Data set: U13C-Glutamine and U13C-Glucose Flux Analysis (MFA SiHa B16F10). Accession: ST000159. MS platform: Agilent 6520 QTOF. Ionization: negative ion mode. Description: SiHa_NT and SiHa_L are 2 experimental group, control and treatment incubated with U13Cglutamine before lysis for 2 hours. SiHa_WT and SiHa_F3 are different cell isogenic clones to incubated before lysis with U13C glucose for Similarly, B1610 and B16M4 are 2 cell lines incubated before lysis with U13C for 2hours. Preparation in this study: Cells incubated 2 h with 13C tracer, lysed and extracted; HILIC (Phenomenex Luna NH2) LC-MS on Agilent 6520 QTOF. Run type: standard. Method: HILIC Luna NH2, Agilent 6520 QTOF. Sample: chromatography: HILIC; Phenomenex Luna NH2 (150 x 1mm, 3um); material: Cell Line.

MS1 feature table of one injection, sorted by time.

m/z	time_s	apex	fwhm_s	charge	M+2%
254.955	1119	7.8e2	9	-	-
419.006	1119	7.3e2	7	-	-
198.954	1120	9.5e2	89	-	-
516.800	1120	7.4e2	8	-	-
254.902	1121	9.7e2	7	-	-
595.786	1121	9.6e2	40	-	-
196.992	1121	8.7e2	13	-	-
363.205	1121	8.0e2	34	-	-
491.802	1121	7.5e2	39	-	-
460.305	1121	7.2e2	32	-	-
177.896	1122	1.6e3	61	-	-
270.887	1122	1.5e3	10	-	-
264.007	1122	1.5e3	15	-	-
138.937	1122	1.3e3	70	-	-
445.288	1122	8.4e2	23	-	-
965.993	1123	1.3e3	14	-	-
441.875	1124	9.9e2	36	-	-
340.982	1124	7.9e2	35	-	-
437.974	1126	7.5e2	6	-	-
285.046	1126	7.5e2	13	-	-
285.099	1128	1.3e3	19	-	-
406.245	1128	1.1e3	16	-	-
177.032	1128	1.0e3	8	-	-
506.818	1128	7.3e2	50	-	-
434.965	1128	7.3e2	8	-	-
150.935	1129	1.2e3	75	-	-
419.011	1129	1.1e3	27	-	-
476.312	1129	7.3e2	6	-	-
581.366	1130	1.3e3	120	-	-
442.865	1130	1.0e3	12	-	-
235.181	1130	8.0e2	61	-	-
376.855	1130	7.8e2	10	-	-
457.289	1130	7.6e2	21	-	-
637.780	1130	7.1e2	15	-	-
270.889	1131	1.4e3	9	-	-
217.102	1131	8.1e2	51	-	-
271.099	1132	1.2e3	58	-	-
253.021	1132	1.1e3	50	-	-
261.128	1132	1.1e3	8	-	-
358.879	1132	1.1e3	84	-	-
477.296	1132	7.3e2	25	-	-
339.897	1133	1.1e3	74	-	-
430.251	1133	8.4e2	28	-	-
391.245	1133	7.4e2	25	-	-
418.252	1134	9.1e2	18	-	-
595.779	1136	1.1e3	9	-	-
376.859	1136	8.6e2	47	-	-
448.272	1136	8.5e2	14	-	-
260.922	1136	7.8e2	6	-	-
413.826	1137	1.5e3	8	-	-
177.036	1137	1.1e3	8	-	-
476.319	1137	7.9e2	15	-	-
630.795	1137	7.9e2	40	1	-
275.882	1138	1.1e3	26	-	-
285.047	1138	9.4e2	18	-	-
609.352	1138	7.4e2	22	-	-
254.905	1139	1.1e3	21	-	-
491.301	1139	8.1e2	38	-	-
413.876	1140	1.5e3	8	-	-
560.809	1141	7.4e2	19	-	-
330.995	1142	7.8e2	21	-	-
489.290	1142	7.8e2	19	-	-
283.262	1143	9.7e2	6	-	-
211.077	1143	9.4e2	18	-	-
622.822	1143	7.1e2	44	-	-
416.873	1144	1.6e3	59	-	-
550.771	1144	7.8e2	38	-	-
276.878	1145	7.4e2	9	-	-
457.289	1145	7.2e2	32	-	-
285.095	1146	1.3e3	12	-	-
437.968	1146	8.5e2	55	-	-
235.108	1146	8.4e2	8	-	-
435.280	1147	1.3e3	91	-	-
364.890	1147	1.1e3	107	-	-
270.886	1148	1.6e3	14	-	-
432.833	1148	1.2e3	50	-	-
457.294	1148	7.4e2	16	-	-
117.929	1148	7.4e2	14	-	-
459.308	1149	1.6e3	182	-	-
347.212	1149	1.0e3	35	-	-
465.284	1149	9.5e2	61	-	-
493.316	1149	8.6e2	17	-	-
273.009	1149	8.5e2	8	-	-
595.786	1150	1.4e3	24	-	-
448.272	1150	1.1e3	12	-	-
445.290	1150	1.0e3	33	-	-
235.111	1150	9.9e2	91	-	-
347.208	1150	9.3e2	17	-	-
476.315	1150	8.8e2	26	-	-
265.003	1151	1.3e3	39	-	-
177.038	1151	1.2e3	18	-	-
196.994	1151	8.0e2	8	-	-
277.121	1151	7.3e2	66	-	-
406.248	1152	1.2e3	22	-	-
287.912	1152	7.1e2	21	-	-
211.079	1153	9.4e2	54	-	-
235.182	1153	8.8e2	21	-	-
210.930	1154	1.6e3	152	-	-
254.906	1154	9.9e2	11	-	-
630.793	1154	8.8e2	15	-	-
760.764	1154	7.8e2	55	-	-
259.921	1157	1.4e3	66	-	-
655.787	1158	9.6e2	18	-	-
138.938	1158	8.6e2	16	-	-
492.801	1158	7.8e2	65	-	-
253.020	1159	1.1e3	41	-	-
407.269	1159	9.3e2	28	-	-
285.050	1159	9.0e2	12	-	-
450.290	1160	1.0e3	111	-	-
276.882	1160	7.9e2	14	-	-
514.947	1161	1.6e3	159	-	-
275.108	1161	1.3e3	6	-	-
320.062	1161	1.1e3	25	-	-
276.929	1161	8.5e2	20	-	-
491.302	1162	7.6e2	13	-	-
437.965	1162	7.1e2	12	-	-
379.910	1162	7.0e2	34	-	-
551.815	1163	1.2e3	67	-	-
318.147	1163	9.4e2	59	-	-
285.099	1165	1.3e3	25	-	-
493.317	1165	9.8e2	44	-	-
607.384	1167	1.1e3	46	-	-
307.081	1167	8.3e2	26	-	-
302.051	1167	7.4e2	12	-	-
233.045	1168	1.2e3	32	-	-
304.169	1168	1.0e3	94	-	-
176.980	1168	1.0e3	12	-	-
312.986	1168	9.7e2	54	-	-
260.920	1168	9.5e2	29	-	-
595.786	1169	1.3e3	9	-	-
423.270	1169	1.2e3	16	-	-
150.932	1169	9.5e2	10	-	-
419.085	1169	9.4e2	24	-	-
463.278	1170	1.1e3	70	-	-
178.897	1170	8.8e2	9	-	-
640.785	1170	8.4e2	14	-	-
98.952	1171	1.2e3	50	-	-
235.180	1171	9.0e2	44	-	-
734.769	1172	9.0e2	52	-	-
437.974	1174	8.4e2	24	-	-
621.823	1174	8.1e2	35	-	-
311.901	1175	1.6e3	10	-	-
265.003	1175	1.1e3	34	-	-
317.894	1175	7.8e2	18	-	-
473.290	1176	1.3e3	159	-	-
275.105	1176	1.2e3	64	-	-
501.835	1176	1.0e3	9	-	-
318.149	1176	9.1e2	19	-	-
967.007	1176	7.7e2	7	-	-
760.762	1177	7.6e2	10	-	-
550.767	1178	1.1e3	39	-	-
273.010	1178	7.5e2	10	-	-
210.926	1179	1.4e3	10	-	-
177.039	1179	1.1e3	8	-	-
708.777	1179	7.5e2	47	-	-
491.802	1180	1.1e3	69	-	-
400.858	1180	9.9e2	18	-	-
196.993	1180	9.0e2	21	-	-
295.890	1180	8.2e2	18	-	-
418.252	1180	7.5e2	18	-	-
288.915	1181	1.6e3	12	-	-
551.812	1181	1.1e3	5	-	-
254.907	1181	9.7e2	8	-	-
597.817	1181	7.7e2	10	-	-
682.789	1182	1.0e3	49	-	-
499.843	1183	1.4e3	61	-	-
117.928	1183	8.2e2	15	-	-
361.190	1185	9.8e2	42	-	-
502.837	1185	9.2e2	48	-	-
376.858	1185	8.3e2	20	3	-
146.028	1185	7.9e2	27	-	-
417.271	1185	7.4e2	20	-	-
356.993	1186	1.4e3	18	-	-
283.263	1186	7.3e2	13	-	-
551.822	1187	8.6e2	11	-	-
445.285	1187	7.7e2	6	-	-
597.802	1187	7.1e2	9	-	-
672.755	1188	1.1e3	51	-	-
271.097	1188	9.5e2	17	-	-
192.070	1189	1.4e3	106	-	-
956.980	1189	8.6e2	9	-	-
233.044	1190	1.4e3	31	-	-
285.049	1190	1.1e3	46	-	-
593.780	1190	8.9e2	47	-	-
489.294	1190	8.5e2	30	-	-
614.785	1190	7.4e2	57	-	-
478.838	1191	1.2e3	35	-	-
253.021	1191	1.1e3	18	-	-
560.806	1191	1.1e3	49	-	-
983.004	1191	1.0e3	43	-	-
448.264	1191	8.0e2	9	-	-
520.843	1192	1.4e3	9	-	-
193.056	1192	1.1e3	46	-	-
285.098	1192	8.6e2	14	-	-
613.786	1193	1.0e3	75	-	-
492.800	1193	9.5e2	27	-	-
177.898	1195	1.0e3	19	-	-
759.775	1195	7.5e2	16	-	-
273.012	1196	7.4e2	8	-	-
595.790	1197	1.6e3	25	-	-
407.269	1197	7.2e2	19	-	-
658.790	1198	1.1e3	47	1	-
551.814	1198	9.9e2	12	-	-
254.908	1198	8.2e2	8	-	-
490.307	1199	7.3e2	5	-	-
477.287	1199	7.1e2	6	-	-
288.913	1200	1.2e3	15	-	-
432.833	1201	9.9e2	52	-	-
271.101	1201	9.8e2	29	-	-
437.969	1201	8.2e2	27	-	-
460.305	1201	7.2e2	14	-	-
459.830	1202	8.1e2	77	-	-
555.820	1202	7.1e2	22	-	-
340.983	1203	8.3e2	29	-	-
283.261	1203	7.9e2	18	-	-
317.892	1204	9.3e2	31	-	-
476.318	1204	8.0e2	17	-	-
448.272	1205	8.1e2	13	-	-
270.930	1205	7.3e2	7	-	-
561.811	1205	7.3e2	7	-	-
351.861	1206	1.3e3	57	-	-
176.977	1206	1.1e3	21	-	-
177.034	1206	1.0e3	56	-	-
261.127	1206	8.1e2	43	-	-
273.009	1206	8.0e2	15	-	-
655.795	1207	1.2e3	70	-	-
379.910	1207	9.2e2	12	-	-
307.077	1207	7.5e2	12	-	-
596.806	1209	1.6e3	77	-	-
607.379	1209	1.1e3	38	1	-
253.022	1209	9.1e2	5	-	-
614.786	1209	8.5e2	20	-	-
265.008	1209	8.1e2	7	-	-
444.957	1209	7.2e2	26	-	-
550.773	1210	1.2e3	14	-	-
450.292	1210	1.0e3	44	-	-
400.857	1210	1.0e3	11	-	-
397.037	1210	8.7e2	11	-	-
340.895	1210	7.2e2	7	-	-
264.007	1211	1.6e3	104	-	-
285.098	1211	1.2e3	24	-	-
358.883	1211	1.1e3	14	-	-
478.834	1211	9.6e2	11	-	-
364.890	1211	8.7e2	32	-	-
477.303	1211	7.6e2	15	-	-
461.292	1212	1.3e3	23	-	-
442.869	1212	1.2e3	89	-	-
120.038	1212	8.6e2	14	-	-
501.836	1213	1.3e3	9	-	-
465.284	1213	9.0e2	47	-	-
361.186	1213	7.8e2	8	-	-
708.775	1213	7.3e2	25	-	-
537.808	1214	1.5e3	55	-	-
137.937	1214	1.3e3	117	-	-
491.302	1214	8.2e2	41	-	-
152.931	1215	8.8e2	82	-	-
265.003	1216	1.0e3	31	-	-
159.895	1216	9.6e2	5	-	-
493.317	1216	7.7e2	20	-	-
596.812	1217	1.7e3	10	-	-
442.873	1217	1.4e3	28	-	-
270.888	1217	1.2e3	29	-	-
400.863	1217	1.1e3	46	-	-
276.881	1217	8.4e2	56	-	-
489.295	1217	7.9e2	19	-	-
264.009	1218	1.5e3	13	-	-
253.019	1218	1.1e3	11	-	-
270.886	1218	1.1e3	25	-	-
657.793	1219	1.4e3	64	-	-
376.860	1219	8.4e2	26	-	-
461.286	1220	1.3e3	8	-	-
317.891	1220	8.2e2	28	-	-
150.934	1221	1.3e3	74	-	-
551.822	1221	1.1e3	6	-	-
445.283	1221	7.1e2	7	-	-
255.236	1222	1.0e3	14	-	-
168.962	1222	8.8e2	9	-	-
733.768	1222	7.9e2	47	-	-
429.837	1222	7.0e2	75	-	-
318.148	1223	1.1e3	37	-	-
198.955	1223	9.5e2	45	-	-
476.307	1223	8.4e2	10	-	-
537.810	1224	1.6e3	6	-	-
288.910	1224	1.2e3	16	-	-
176.975	1224	9.9e2	8	-	-
273.006	1224	7.1e2	15	-	-
288.914	1225	1.3e3	14	-	-
177.039	1225	1.1e3	7	-	-
435.279	1225	1.0e3	46	-	-
210.932	1225	1.0e3	5	-	-
597.815	1225	8.9e2	47	-	-
363.206	1225	7.6e2	35	-	-
643.359	1225	7.4e2	68	-	-
434.971	1226	1.3e3	149	-	-
448.274	1226	9.4e2	12	-	-
319.890	1226	8.7e2	15	-	-
277.123	1226	7.6e2	14	-	-
690.759	1226	7.4e2	12	-	-
432.831	1227	1.2e3	30	-	-
159.893	1227	1.1e3	78	-	-
312.986	1227	1.0e3	59	-	-
254.959	1227	9.9e2	19	-	-
271.097	1227	7.4e2	11	-	-
276.931	1227	7.0e2	6	-	-
434.294	1228	1.4e3	90	-	-
208.070	1228	1.1e3	61	-	-
519.326	1228	7.8e2	9	-	-
350.111	1228	7.6e2	14	-	-
544.843	1228	7.1e2	11	-	-
516.802	1229	1.3e3	11	-	-
254.907	1229	1.2e3	51	-	-
253.019	1229	1.0e3	7	-	-
551.816	1230	1.1e3	25	-	-
255.232	1230	1.1e3	34	-	-
152.931	1230	8.5e2	91	-	-
505.983	1230	7.8e2	11	-	-
717.762	1230	7.2e2	32	-	-
138.937	1231	1.3e3	96	-	-
759.768	1231	9.9e2	50	-	-
716.757	1231	9.4e2	53	-	-
193.055	1231	8.8e2	12	-	-
699.791	1231	8.6e2	33	-	-
489.294	1231	7.1e2	7	-	-
607.382	1232	9.0e2	37	-	-
308.076	1232	8.4e2	8	-	-
684.793	1232	7.9e2	20	-	-
699.782	1232	7.2e2	7	-	-
428.839	1233	1.6e3	89	-	-
275.107	1233	1.3e3	67	-	-
376.855	1233	1.0e3	19	-	-
334.148	1233	7.2e2	8	-	-
275.881	1234	1.3e3	105	-	-
613.787	1234	1.3e3	65	-	-
347.210	1234	9.8e2	42	-	-
364.889	1234	7.1e2	28	-	-
672.754	1235	8.8e2	59	-	-
283.265	1235	8.6e2	59	-	-
400.861	1236	1.1e3	29	-	-
581.366	1236	7.7e2	13	-	-
330.907	1236	7.3e2	25	-	-
742.759	1236	7.1e2	17	-	-
448.269	1237	8.8e2	35	-	-
211.079	1237	8.7e2	51	-	-
337.063	1238	1.1e3	75	-	-
192.068	1238	1.1e3	7	-	-
285.098	1238	8.8e2	12	-	-
340.983	1238	7.4e2	11	-	-
191.022	1238	7.1e2	30	-	-
493.313	1239	7.2e2	30	-	-
432.264	1240	1.5e3	54	-	-
254.958	1240	9.3e2	15	-	-
559.808	1240	9.1e2	18	-	-
271.101	1240	7.2e2	4	-	-
265.006	1241	1.0e3	15	-	-
593.780	1241	8.7e2	48	-	-
339.898	1242	1.4e3	60	-	-
134.970	1242	1.1e3	16	-	-
314.879	1242	7.4e2	8	-	-
465.284	1243	9.1e2	54	-	-
639.783	1244	1.4e3	73	-	-
253.022	1244	1.3e3	42	-	-
233.043	1244	1.2e3	31	-	-
177.035	1244	9.6e2	10	-	-
735.769	1244	8.2e2	27	-	-
210.930	1245	1.2e3	17	-	-
581.813	1245	1.1e3	62	-	-
397.041	1245	1.0e3	6	-	-
489.296	1245	7.8e2	33	-	-
674.782	1245	7.7e2	20	-	-
391.242	1245	7.1e2	5	-	-
475.304	1246	1.5e3	78	-	-
217.103	1246	8.9e2	72	-	-
463.283	1246	7.9e2	9	-	-
450.285	1246	7.9e2	8	-	-
211.079	1246	7.6e2	14	-	-
339.899	1248	1.5e3	16	-	-
726.789	1248	7.5e2	17	-	-
320.886	1248	7.2e2	31	-	-
761.765	1249	1.2e3	44	-	-
285.048	1249	1.1e3	36	-	-
261.125	1250	8.1e2	10	-	-
559.805	1250	8.1e2	33	-	-
681.799	1250	8.0e2	7	-	-
276.879	1251	8.6e2	29	-	-
196.993	1251	8.4e2	21	-	-
407.271	1251	8.2e2	16	-	-
361.191	1252	9.8e2	64	-	-
418.251	1252	7.1e2	34	-	-
786.756	1252	7.1e2	55	-	-
442.870	1253	1.6e3	38	-	-
176.976	1254	1.1e3	7	-	-
611.790	1254	7.3e2	83	-	-
270.886	1256	1.2e3	56	-	-
288.915	1256	1.0e3	6	-	-
319.887	1256	1.0e3	31	-	-
318.147	1256	8.7e2	16	-	-
623.822	1256	8.5e2	45	-	-
295.887	1256	7.5e2	26	-	-
700.796	1257	1.5e3	53	-	-
150.933	1257	1.2e3	6	-	-
